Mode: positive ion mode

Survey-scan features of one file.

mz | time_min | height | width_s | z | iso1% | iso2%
407.761 | 18.10 | 5.0e1 | 4 | - | - | -
445.755 | 18.10 | 4.5e1 | 10 | - | - | -
500.680 | 18.10 | 2.5e1 | 5 | - | - | -
655.591 | 18.10 | 2.5e1 | 3 | - | - | -
499.672 | 18.11 | 4.0e1 | 6 | - | - | -
594.605 | 18.11 | 3.2e1 | 6 | - | - | -
787.474 | 18.11 | 3.1e1 | 4 | - | - | -
420.769 | 18.11 | 2.9e1 | 5 | - | - | -
693.540 | 18.11 | 2.8e1 | 6 | - | - | -
293.873 | 18.11 | 2.6e1 | 3 | - | - | -
755.493 | 18.11 | 2.5e1 | 3 | - | - | -
255.852 | 18.11 | 8.2e1 | 18 | - | - | -
400.751 | 18.11 | 5.1e1 | 7 | - | - | -
447.758 | 18.11 | 4.8e1 | 7 | - | - | -
546.648 | 18.11 | 4.7e1 | 5 | - | - | -
154.997 | 18.11 | 4.4e1 | 8 | - | - | -
479.689 | 18.11 | 3.5e1 | 3 | - | - | -
117.935 | 18.11 | 3.5e1 | 18 | - | - | -
100.956 | 18.11 | 2.9e1 | 5 | - | - | -
558.653 | 18.11 | 2.5e1 | 3 | - | - | -
442.759 | 18.12 | 4.3e1 | 12 | - | - | -
503.672 | 18.12 | 3.5e1 | 5 | - | - | -
643.563 | 18.12 | 3.1e1 | 4 | - | - | -
624.593 | 18.12 | 3.0e1 | 7 | - | - | -
683.550 | 18.12 | 2.9e1 | 7 | - | - | -
747.490 | 18.12 | 2.8e1 | 6 | - | - | -
852.416 | 18.12 | 2.5e1 | 6 | - | - | -
519.670 | 18.12 | 2.5e1 | 3 | - | - | -
187.962 | 18.12 | 2.3e1 | 4 | - | - | -
298.863 | 18.13 | 1.0e2 | 21 | - | - | -
505.670 | 18.13 | 4.1e1 | 5 | - | - | -
144.984 | 18.14 | 4.2e1 | 7 | - | - | -
598.631 | 18.14 | 3.5e1 | 6 | - | - | -
637.588 | 18.14 | 3.1e1 | 4 | - | - | -
691.542 | 18.14 | 3.1e1 | 7 | - | - | -
515.674 | 18.14 | 2.8e1 | 3 | - | - | -
687.535 | 18.14 | 2.6e1 | 4 | - | - | -
555.642 | 18.14 | 2.4e1 | 4 | - | - | -
798.465 | 18.14 | 2.4e1 | 8 | - | - | -
725.514 | 18.14 | 2.3e1 | 5 | - | - | -
397.743 | 18.15 | 4.5e1 | 6 | - | - | -
446.762 | 18.15 | 3.6e1 | 6 | - | - | -
476.675 | 18.15 | 2.6e1 | 5 | - | - | -
551.641 | 18.15 | 2.5e1 | 5 | - | - | -
407.748 | 18.16 | 5.6e1 | 7 | - | - | -
485.742 | 18.16 | 5.3e1 | 8 | - | - | -
388.832 | 18.16 | 5.2e1 | 4 | - | - | -
517.678 | 18.16 | 3.1e1 | 6 | - | - | -
374.831 | 18.16 | 2.9e1 | 6 | - | - | -
145.927 | 18.16 | 5.3e1 | 13 | - | - | -
547.638 | 18.16 | 4.1e1 | 7 | - | - | -
108.961 | 18.16 | 3.6e1 | 10 | - | - | -
599.627 | 18.16 | 3.2e1 | 5 | - | - | -
552.647 | 18.16 | 2.9e1 | 4 | - | - | -
592.626 | 18.16 | 2.7e1 | 4 | - | - | -
615.609 | 18.16 | 2.3e1 | 5 | - | - | -
401.748 | 18.17 | 7.0e1 | 4 | - | - | -
338.809 | 18.17 | 3.4e1 | 11 | - | - | -
689.552 | 18.17 | 2.5e1 | 7 | - | - | -
654.562 | 18.17 | 2.4e1 | 5 | - | - | -
381.834 | 18.18 | 7.4e1 | 10 | - | - | -
492.727 | 18.18 | 3.6e1 | 5 | - | - | -
411.758 | 18.18 | 2.5e1 | 3 | - | - | -
384.837 | 18.19 | 1.0e2 | 11 | - | - | -
110.977 | 18.19 | 3.0e1 | 9 | - | - | -
133.974 | 18.19 | 2.8e1 | 26 | - | - | -
403.741 | 18.20 | 6.1e1 | 4 | - | - | -
172.956 | 18.20 | 3.5e1 | 13 | - | - | -
261.855 | 18.21 | 7.7e1 | 16 | - | - | -
388.840 | 18.21 | 5.7e1 | 9 | - | - | -
299.873 | 18.21 | 4.8e1 | 3 | - | - | -
545.650 | 18.21 | 3.1e1 | 6 | - | - | -
604.643 | 18.21 | 2.6e1 | 9 | - | - | -
124.957 | 18.21 | 2.4e1 | 5 | - | - | -
387.832 | 18.22 | 3.6e1 | 4 | - | - | -
439.757 | 18.22 | 3.6e1 | 5 | - | - | -
440.755 | 18.22 | 3.3e1 | 10 | - | - | -
460.719 | 18.22 | 2.9e1 | 3 | - | - | -
374.845 | 18.22 | 2.3e1 | 3 | - | - | -
302.861 | 18.22 | 7.4e1 | 6 | - | - | -
399.745 | 18.22 | 5.9e1 | 6 | - | - | -
294.872 | 18.22 | 4.7e1 | 5 | - | - | -
376.833 | 18.22 | 4.1e1 | 5 | - | - | -
456.730 | 18.22 | 2.4e1 | 5 | - | - | -
306.880 | 18.23 | 4.4e1 | 5 | - | - | -
546.653 | 18.23 | 4.2e1 | 5 | - | - | -
610.614 | 18.23 | 2.4e1 | 5 | - | - | -
381.836 | 18.24 | 8.3e1 | 18 | - | - | -
265.865 | 18.24 | 2.6e1 | 3 | - | - | -
405.750 | 18.25 | 5.2e1 | 4 | - | - | -
345.806 | 18.25 | 4.7e1 | 17 | - | - | -
281.048 | 18.25 | 2.8e1 | 3 | - | - | -
489.735 | 18.26 | 6.0e1 | 10 | - | - | -
399.738 | 18.26 | 4.4e1 | 3 | - | - | -
444.746 | 18.26 | 4.0e1 | 5 | - | - | -
600.623 | 18.26 | 2.7e1 | 5 | - | - | -
223.987 | 18.26 | 2.3e1 | 8 | - | - | -
379.835 | 18.27 | 7.1e1 | 20 | - | - | -
493.742 | 18.27 | 4.7e1 | 7 | - | - | -
248.856 | 18.27 | 4.7e1 | 3 | - | - | -
447.740 | 18.27 | 2.8e1 | 4 | - | - | -
607.632 | 18.27 | 2.9e1 | 5 | - | - | -
291.876 | 18.27 | 2.5e1 | 4 | - | - | -
402.749 | 18.28 | 5.3e1 | 6 | - | - | -
277.858 | 18.28 | 3.4e1 | 6 | - | - | -
547.652 | 18.28 | 3.3e1 | 11 | - | - | -
149.025 | 18.28 | 2.4e1 | 9 | - | - | -
378.837 | 18.29 | 6.5e1 | 11 | - | - | -
388.833 | 18.30 | 5.7e1 | 9 | - | - | -
185.988 | 18.30 | 3.1e1 | 8 | - | - | -
397.748 | 18.30 | 2.7e1 | 6 | - | - | -
462.722 | 18.30 | 2.4e1 | 5 | - | - | -
147.940 | 18.31 | 6.8e1 | 3 | - | - | -
491.746 | 18.31 | 6.3e1 | 5 | - | - | -
118.944 | 18.31 | 4.6e1 | 26 | - | - | -
156.968 | 18.31 | 4.0e1 | 11 | - | - | -
400.743 | 18.31 | 3.5e1 | 8 | - | - | -
337.812 | 18.31 | 3.4e1 | 11 | - | - | -
486.722 | 18.31 | 3.2e1 | 5 | - | - | -
108.963 | 18.31 | 2.6e1 | 9 | - | - | -
548.643 | 18.31 | 2.4e1 | 5 | - | - | -
300.866 | 18.32 | 8.5e1 | 4 | - | - | -
490.739 | 18.32 | 5.7e1 | 6 | - | - | -
297.871 | 18.32 | 4.5e1 | 14 | - | - | -
117.933 | 18.32 | 3.0e1 | 5 | - | - | -
256.856 | 18.32 | 7.5e1 | 4 | - | - | -
401.744 | 18.32 | 5.4e1 | 21 | - | - | -
399.745 | 18.32 | 4.4e1 | 9 | - | - | -
289.879 | 18.32 | 3.9e1 | 4 | - | - | -
441.757 | 18.32 | 2.8e1 | 3 | - | - | -
605.629 | 18.32 | 2.8e1 | 3 | - | - | -
140.955 | 18.33 | 8.3e1 | 4 | - | - | -
100.010 | 18.33 | 3.0e1 | 9 | - | - | -
258.883 | 18.34 | 9.1e1 | 5 | - | - | -
339.811 | 18.34 | 5.5e1 | 18 | - | - | -
297.078 | 18.34 | 3.8e1 | 5 | - | - | -
376.834 | 18.34 | 3.6e1 | 3 | - | - | -
345.896 | 18.34 | 3.6e1 | 4 | - | - | -
398.739 | 18.34 | 2.7e1 | 6 | - | - | -
448.757 | 18.34 | 2.5e1 | 6 | - | - | -
302.855 | 18.35 | 4.8e1 | 13 | - | - | -
297.082 | 18.35 | 4.2e1 | 4 | - | - | -
398.748 | 18.35 | 2.5e1 | 7 | - | - | -
298.858 | 18.36 | 6.3e1 | 10 | - | - | -
344.807 | 18.36 | 4.2e1 | 8 | - | - | -
548.657 | 18.36 | 2.8e1 | 3 | - | - | -
338.814 | 18.37 | 3.4e1 | 12 | - | - | -
299.877 | 18.37 | 3.4e1 | 7 | - | - | -
446.752 | 18.37 | 3.3e1 | 4 | - | - | -
337.816 | 18.37 | 3.1e1 | 4 | - | - | -
601.636 | 18.37 | 2.7e1 | 4 | - | - | -
110.977 | 18.37 | 2.4e1 | 5 | - | - | -
491.739 | 18.38 | 5.7e1 | 11 | - | - | -
377.842 | 18.38 | 4.3e1 | 4 | - | - | -
445.748 | 18.38 | 2.6e1 | 6 | - | - | -
386.836 | 18.39 | 9.8e1 | 47 | - | - | -
385.836 | 18.39 | 8.7e1 | 42 | - | - | -
125.965 | 18.39 | 5.2e1 | 30 | - | - | -
488.740 | 18.40 | 5.8e1 | 10 | - | - | -
260.875 | 18.40 | 2.9e1 | 5 | - | - | -
300.863 | 18.41 | 6.8e1 | 2 | - | - | -
126.966 | 18.41 | 3.6e1 | 10 | - | - | -
289.882 | 18.41 | 3.4e1 | 5 | - | - | -
481.727 | 18.41 | 2.7e1 | 7 | - | - | -
223.988 | 18.41 | 2.7e1 | 5 | - | - | -
485.737 | 18.42 | 5.7e1 | 6 | - | - | -
117.933 | 18.42 | 3.4e1 | 5 | - | - | -
188.974 | 18.42 | 3.1e1 | 4 | - | - | -
116.956 | 18.42 | 2.7e1 | 3 | - | - | -
103.961 | 18.42 | 2.4e1 | 15 | - | - | -
603.630 | 18.43 | 3.1e1 | 4 | - | - | -
546.656 | 18.43 | 2.9e1 | 5 | - | - | -
495.738 | 18.43 | 2.4e1 | 7 | - | - | -
345.898 | 18.43 | 3.3e1 | 9 | - | - | -
356.832 | 18.43 | 2.5e1 | 6 | - | - | -
379.838 | 18.44 | 7.2e1 | 17 | - | - | -
387.829 | 18.44 | 4.1e1 | 7 | - | - | -
185.984 | 18.44 | 3.2e1 | 13 | - | - | -
377.836 | 18.45 | 5.2e1 | 4 | - | - | -
403.745 | 18.45 | 5.0e1 | 14 | - | - | -
484.737 | 18.45 | 3.7e1 | 4 | - | - | -
187.962 | 18.45 | 2.8e1 | 5 | - | - | -
670.580 | 18.45 | 2.5e1 | 5 | - | - | -
360.824 | 18.45 | 2.4e1 | 5 | - | - | -
441.754 | 18.45 | 2.3e1 | 4 | - | - | -
378.836 | 18.46 | 5.9e1 | 8 | - | - | -
304.866 | 18.46 | 5.4e1 | 5 | - | - | -
256.853 | 18.46 | 5.2e1 | 16 | - | - | -
446.753 | 18.46 | 3.5e1 | 5 | - | - | -
543.656 | 18.46 | 2.4e1 | 6 | - | - | -
342.810 | 18.47 | 5.4e1 | 22 | - | - | -
485.728 | 18.47 | 5.3e1 | 7 | - | - | -
491.750 | 18.47 | 5.2e1 | 4 | - | - | -
343.809 | 18.47 | 4.9e1 | 6 | - | - | -
404.748 | 18.47 | 3.6e1 | 6 | - | - | -
258.872 | 18.48 | 8.6e1 | 6 | - | - | -
300.868 | 18.48 | 6.6e1 | 5 | - | - | -
488.732 | 18.48 | 5.3e1 | 8 | - | - | -
248.861 | 18.48 | 3.8e1 | 16 | - | - | -
294.875 | 18.48 | 3.1e1 | 4 | - | - | -
343.891 | 18.48 | 2.9e1 | 3 | - | - | -
100.958 | 18.48 | 2.4e1 | 8 | - | - | -
493.741 | 18.49 | 4.4e1 | 8 | - | - | -
606.637 | 18.49 | 3.0e1 | 4 | - | - | -
347.807 | 18.49 | 3.0e1 | 8 | - | - | -
289.888 | 18.49 | 2.8e1 | 3 | - | - | -
287.884 | 18.49 | 7.0e1 | 9 | - | - | -
359.825 | 18.49 | 2.5e1 | 5 | - | - | -
341.812 | 18.50 | 6.1e1 | 17 | - | - | -
344.809 | 18.50 | 3.9e1 | 5 | - | - | -
131.928 | 18.50 | 3.0e1 | 8 | - | - | -
265.865 | 18.50 | 2.4e1 | 4 | - | - | -
112.955 | 18.51 | 3.0e1 | 17 | - | - | -
183.982 | 18.51 | 2.8e1 | 5 | - | - | -
489.738 | 18.52 | 6.4e1 | 9 | - | - | -
490.740 | 18.52 | 5.4e1 | 8 | - | - | -
401.751 | 18.53 | 4.4e1 | 5 | - | - | -
337.814 | 18.53 | 3.2e1 | 14 | - | - | -
299.867 | 18.53 | 3.2e1 | 4 | - | - | -
343.898 | 18.53 | 2.8e1 | 2 | - | - | -
490.730 | 18.54 | 4.8e1 | 5 | - | - | -
409.749 | 18.54 | 2.6e1 | 4 | - | - | -
346.804 | 18.54 | 2.4e1 | 4 | - | - | -
289.882 | 18.54 | 3.2e1 | 8 | - | - | -
381.837 | 18.55 | 7.0e1 | 12 | - | - | -
485.738 | 18.55 | 4.4e1 | 5 | - | - | -
403.749 | 18.56 | 4.3e1 | 6 | - | - | -
443.752 | 18.56 | 2.5e1 | 5 | - | - | -
114.956 | 18.57 | 9.1e1 | 4 | - | - | -
374.835 | 18.57 | 2.9e1 | 3 | - | - | -
347.903 | 18.57 | 2.7e1 | 9 | - | - | -
448.765 | 18.57 | 2.6e1 | 3 | - | - | -
599.649 | 18.57 | 2.3e1 | 4 | - | - | -
147.940 | 18.58 | 7.1e1 | 4 | - | - | -
298.859 | 18.58 | 4.6e1 | 4 | - | - | -
493.743 | 18.58 | 4.5e1 | 4 | - | - | -
345.807 | 18.58 | 4.5e1 | 6 | - | - | -
484.734 | 18.58 | 3.8e1 | 3 | - | - | -
444.747 | 18.58 | 3.6e1 | 4 | - | - | -
100.964 | 18.58 | 2.9e1 | 4 | - | - | -
301.850 | 18.58 | 2.9e1 | 4 | - | - | -
338.810 | 18.58 | 2.8e1 | 6 | - | - | -
281.050 | 18.59 | 4.1e1 | 13 | - | - | -
336.812 | 18.59 | 2.5e1 | 3 | - | - | -
142.989 | 18.60 | 6.0e1 | 4 | - | - | -
380.839 | 18.61 | 9.8e1 | 19 | - | - | -
130.966 | 18.61 | 8.3e1 | 21 | - | - | -
223.985 | 18.61 | 3.3e1 | 6 | - | - | -
187.976 | 18.61 | 2.5e1 | 9 | - | - | -
488.740 | 18.62 | 5.1e1 | 16 | - | - | -
345.896 | 18.62 | 3.8e1 | 8 | - | - | -
248.859 | 18.62 | 3.5e1 | 10 | - | - | -
126.966 | 18.62 | 3.0e1 | 20 | - | - | -
156.971 | 18.62 | 3.0e1 | 6 | - | - | -
299.863 | 18.63 | 2.8e1 | 3 | - | - | -
263.871 | 18.63 | 2.7e1 | 4 | - | - | -
118.944 | 18.64 | 4.8e1 | 25 | - | - | -
302.859 | 18.64 | 3.9e1 | 5 | - | - | -
246.862 | 18.65 | 6.1e1 | 17 | - | - | -
149.934 | 18.65 | 5.3e1 | 10 | - | - | -
485.729 | 18.65 | 4.9e1 | 5 | - | - | -
342.810 | 18.65 | 4.7e1 | 4 | - | - | -
376.845 | 18.65 | 3.2e1 | 6 | - | - | -
407.742 | 18.65 | 2.9e1 | 6 | - | - | -
409.747 | 18.65 | 2.7e1 | 4 | - | - | -
188.977 | 18.65 | 2.6e1 | 6 | - | - | -
103.963 | 18.65 | 2.4e1 | 7 | - | - | -
491.734 | 18.65 | 5.0e1 | 6 | - | - | -
298.856 | 18.65 | 3.7e1 | 6 | - | - | -
449.739 | 18.65 | 3.6e1 | 5 | - | - | -
272.869 | 18.65 | 2.5e1 | 3 | - | - | -
300.865 | 18.66 | 5.5e1 | 4 | - | - | -
339.810 | 18.66 | 5.1e1 | 13 | - | - | -
379.834 | 18.67 | 5.9e1 | 8 | - | - | -
388.843 | 18.67 | 5.0e1 | 3 | - | - | -
257.849 | 18.67 | 4.8e1 | 4 | - | - | -
403.741 | 18.67 | 3.5e1 | 5 | - | - | -
256.849 | 18.67 | 3.1e1 | 6 | - | - | -
376.836 | 18.68 | 2.8e1 | 3 | - | - | -
100.957 | 18.68 | 2.4e1 | 9 | - | - | -
461.729 | 18.68 | 2.4e1 | 4 | - | - | -
116.952 | 18.70 | 5.9e1 | 33 | - | - | -
491.743 | 18.70 | 5.4e1 | 4 | - | - | -
300.862 | 18.70 | 4.9e1 | 5 | - | - | -
257.852 | 18.71 | 4.1e1 | 8 | - | - | -
185.985 | 18.71 | 3.6e1 | 17 | - | - | -
338.813 | 18.71 | 3.0e1 | 5 | - | - | -
388.834 | 18.71 | 4.7e1 | 17 | - | - | -
177.054 | 18.71 | 3.2e1 | 17 | - | - | -
402.742 | 18.71 | 2.9e1 | 9 | - | - | -
188.976 | 18.71 | 2.8e1 | 11 | - | - | -
263.865 | 18.72 | 3.9e1 | 7 | - | - | -
302.852 | 18.72 | 2.8e1 | 5 | - | - | -
343.810 | 18.73 | 5.9e1 | 13 | - | - | -
287.883 | 18.73 | 3.4e1 | 7 | - | - | -
387.838 | 18.73 | 3.3e1 | 5 | - | - | -
486.731 | 18.73 | 3.3e1 | 5 | - | - | -
138.973 | 18.73 | 2.8e1 | 8 | - | - | -
298.081 | 18.73 | 2.4e1 | 19 | - | - | -
253.852 | 18.74 | 3.3e1 | 2 | - | - | -
384.836 | 18.75 | 8.4e1 | 19 | - | - | -
484.733 | 18.76 | 3.5e1 | 6 | - | - | -
347.813 | 18.76 | 2.9e1 | 11 | - | - | -
281.048 | 18.76 | 4.6e1 | 9 | - | - | -
387.832 | 18.76 | 3.0e1 | 5 | - | - | -
338.809 | 18.76 | 2.7e1 | 4 | - | - | -
336.818 | 18.77 | 3.4e1 | 14 | - | - | -
298.857 | 18.77 | 3.2e1 | 4 | - | - | -
399.749 | 18.77 | 3.1e1 | 5 | - | - | -
486.746 | 18.78 | 3.7e1 | 3 | - | - | -
155.969 | 18.78 | 2.4e1 | 3 | - | - | -
149.930 | 18.79 | 4.5e1 | 6 | - | - | -
255.849 | 18.79 | 2.6e1 | 6 | - | - | -
138.969 | 18.80 | 3.5e1 | 18 | - | - | -
253.855 | 18.80 | 3.2e1 | 5 | - | - | -
296.862 | 18.80 | 2.5e1 | 3 | - | - | -
281.847 | 18.80 | 2.3e1 | 5 | - | - | -
379.834 | 18.81 | 4.5e1 | 7 | - | - | -
156.966 | 18.81 | 3.3e1 | 22 | - | - | -
602.620 | 18.81 | 2.5e1 | 7 | - | - | -
377.840 | 18.82 | 4.4e1 | 3 | - | - | -
378.837 | 18.82 | 5.0e1 | 5 | - | - | -
345.895 | 18.82 | 2.3e1 | 6 | - | - | -
149.934 | 18.83 | 5.1e1 | 10 | - | - | -
117.959 | 18.84 | 3.7e1 | 4 | - | - | -
342.810 | 18.86 | 5.7e1 | 34 | - | - | -
403.749 | 18.86 | 3.3e1 | 6 | - | - | -
135.941 | 18.86 | 3.2e1 | 7 | - | - | -
302.850 | 18.86 | 2.4e1 | 6 | - | - | -
489.744 | 18.87 | 4.7e1 | 12 | - | - | -
281.053 | 18.87 | 4.5e1 | 3 | - | - | -
340.813 | 18.87 | 3.8e1 | 4 | - | - | -
493.743 | 18.87 | 3.2e1 | 7 | - | - | -
495.721 | 18.87 | 2.9e1 | 4 | - | - | -
248.863 | 18.87 | 2.6e1 | 4 | - | - | -
253.850 | 18.87 | 2.6e1 | 9 | - | - | -
380.836 | 18.88 | 7.3e1 | 16 | - | - | -
360.823 | 18.88 | 2.8e1 | 9 | - | - | -
339.813 | 18.89 | 5.6e1 | 9 | - | - | -
185.985 | 18.89 | 3.5e1 | 16 | - | - | -
117.981 | 18.89 | 3.2e1 | 4 | - | - | -
142.990 | 18.90 | 6.3e1 | 26 | - | - | -
147.941 | 18.91 | 6.7e1 | 3 | - | - | -
345.807 | 18.91 | 5.5e1 | 13 | - | - | -
344.813 | 18.91 | 5.3e1 | 12 | - | - | -
485.744 | 18.91 | 5.0e1 | 8 | - | - | -
117.960 | 18.92 | 4.8e1 | 16 | - | - | -
377.831 | 18.92 | 3.5e1 | 6 | - | - | -
146.956 | 18.92 | 3.5e1 | 16 | - | - | -
399.745 | 18.92 | 2.4e1 | 6 | - | - | -
382.835 | 18.93 | 8.2e1 | 10 | - | - | -
386.836 | 18.93 | 6.0e1 | 7 | - | - | -
341.812 | 18.93 | 5.8e1 | 4 | - | - | -
281.049 | 18.93 | 5.3e1 | 5 | - | - | -
343.808 | 18.93 | 5.2e1 | 12 | - | - | -
337.813 | 18.93 | 3.5e1 | 15 | - | - | -
402.742 | 18.94 | 3.1e1 | 6 | - | - | -
297.079 | 18.95 | 7.1e1 | 17 | - | - | -
381.839 | 18.95 | 4.7e1 | 10 | - | - | -
347.811 | 18.95 | 2.8e1 | 6 | - | - | -
281.852 | 18.95 | 2.5e1 | 5 | - | - | -
379.840 | 18.96 | 3.6e1 | 7 | - | - | -
385.830 | 18.98 | 4.2e1 | 3 | - | - | -
117.979 | 18.98 | 3.1e1 | 7 | - | - | -
139.962 | 18.99 | 6.9e1 | 30 | - | - | -
357.823 | 18.99 | 2.8e1 | 20 | - | - | -
403.743 | 19.00 | 3.5e1 | 5 | - | - | -
155.968 | 19.01 | 2.8e1 | 10 | - | - | -
339.813 | 19.02 | 5.6e1 | 15 | - | - | -
345.809 | 19.02 | 5.2e1 | 5 | - | - | -
338.808 | 19.02 | 3.2e1 | 4 | - | - | -
142.961 | 19.03 | 7.4e1 | 24 | - | - | -
386.833 | 19.03 | 5.3e1 | 4 | - | - | -
287.853 | 19.04 | 3.5e1 | 4 | - | - | -
298.854 | 19.04 | 2.8e1 | 4 | - | - | -
125.966 | 19.05 | 4.7e1 | 8 | - | - | -
487.741 | 19.05 | 4.2e1 | 4 | - | - | -
491.746 | 19.05 | 3.3e1 | 5 | - | - | -
126.968 | 19.05 | 2.9e1 | 14 | - | - | -
336.811 | 19.05 | 2.7e1 | 6 | - | - | -
380.833 | 19.06 | 6.6e1 | 7 | - | - | -
488.737 | 19.07 | 3.4e1 | 5 | - | - | -
405.737 | 19.07 | 2.5e1 | 4 | - | - | -
298.082 | 19.07 | 2.3e1 | 3 | - | - | -
297.083 | 19.08 | 6.5e1 | 5 | - | - | -
345.807 | 19.08 | 4.2e1 | 4 | - | - | -
485.741 | 19.08 | 3.3e1 | 6 | - | - | -
178.986 | 19.08 | 2.4e1 | 10 | - | - | -
265.869 | 19.08 | 2.3e1 | 10 | - | - | -
381.833 | 19.09 | 4.9e1 | 14 | - | - | -
161.969 | 19.09 | 4.2e1 | 54 | - | - | -
379.836 | 19.09 | 3.8e1 | 7 | - | - | -
388.837 | 19.09 | 3.1e1 | 7 | - | - | -
382.838 | 19.09 | 7.1e1 | 7 | - | - | -
177.054 | 19.09 | 2.9e1 | 24 | - | - | -
361.824 | 19.09 | 2.4e1 | 9 | - | - | -
147.943 | 19.10 | 8.5e1 | 12 | - | - | -
144.960 | 19.10 | 4.3e1 | 8 | - | - | -
223.062 | 19.10 | 4.0e1 | 15 | - | - | -
140.954 | 19.11 | 4.9e1 | 4 | - | - | -
